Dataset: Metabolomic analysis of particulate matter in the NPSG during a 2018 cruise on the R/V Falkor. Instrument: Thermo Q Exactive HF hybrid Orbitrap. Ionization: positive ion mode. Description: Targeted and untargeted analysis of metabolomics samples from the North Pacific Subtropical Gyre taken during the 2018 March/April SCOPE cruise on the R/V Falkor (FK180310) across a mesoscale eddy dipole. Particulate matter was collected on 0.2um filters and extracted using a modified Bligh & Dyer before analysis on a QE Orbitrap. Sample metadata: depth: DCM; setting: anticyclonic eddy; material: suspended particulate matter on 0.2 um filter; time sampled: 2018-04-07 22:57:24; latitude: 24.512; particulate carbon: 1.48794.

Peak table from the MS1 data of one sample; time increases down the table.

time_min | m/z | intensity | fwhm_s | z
10.93 | 366.212 | 6.5e4 | 40 | -
10.93 | 162.076 | 5.2e4 | 9 | -
10.93 | 242.139 | 5.1e4 | 318 | -
10.93 | 253.180 | 4.5e4 | 161 | -
10.93 | 111.040 | 4.4e4 | 48 | -
10.93 | 85.029 | 3.7e4 | 35 | -
10.93 | 299.185 | 3.7e4 | 10 | -
10.93 | 110.105 | 3.7e4 | 14 | -
10.93 | 227.091 | 3.3e4 | 17 | -
10.93 | 237.112 | 3.3e4 | 10 | -
10.95 | 418.160 | 1.2e5 | 13 | -
10.95 | 350.217 | 9.5e4 | 202 | -
10.95 | 420.259 | 6.3e4 | 166 | -
10.95 | 182.024 | 5.2e4 | 185 | -
10.95 | 378.249 | 4.9e4 | 67 | -
10.95 | 175.112 | 4.5e4 | 12 | -
10.95 | 448.254 | 4.2e4 | 8 | -
10.95 | 226.108 | 3.7e4 | 77 | -
10.95 | 330.191 | 3.6e4 | 10 | -
10.95 | 236.149 | 3.6e4 | 40 | -
10.95 | 122.105 | 3.5e4 | 8 | -
10.95 | 222.149 | 3.5e4 | 25 | -
10.95 | 159.117 | 3.4e4 | 14 | -
10.95 | 105.954 | 3.4e4 | 54 | -
10.95 | 142.123 | 3.2e4 | 16 | -
10.95 | 434.275 | 2.8e4 | 8 | -
10.96 | 320.170 | 7.4e4 | 188 | -
10.96 | 113.096 | 5.6e4 | 602 | -
10.96 | 315.180 | 5.4e4 | 205 | -
10.96 | 167.068 | 5.1e4 | 51 | -
10.96 | 241.155 | 4.7e4 | 213 | -
10.96 | 166.098 | 4.6e4 | 177 | -
10.96 | 272.150 | 3.9e4 | 53 | -
10.96 | 183.113 | 3.4e4 | 31 | -
10.96 | 129.055 | 3.3e4 | 11 | -
10.98 | 377.146 | 1.2e5 | 11 | -
10.98 | 378.212 | 1.1e5 | 225 | -
10.98 | 324.202 | 1.1e5 | 203 | -
10.98 | 371.187 | 8.4e4 | 12 | -
10.98 | 285.170 | 8.0e4 | 347 | -
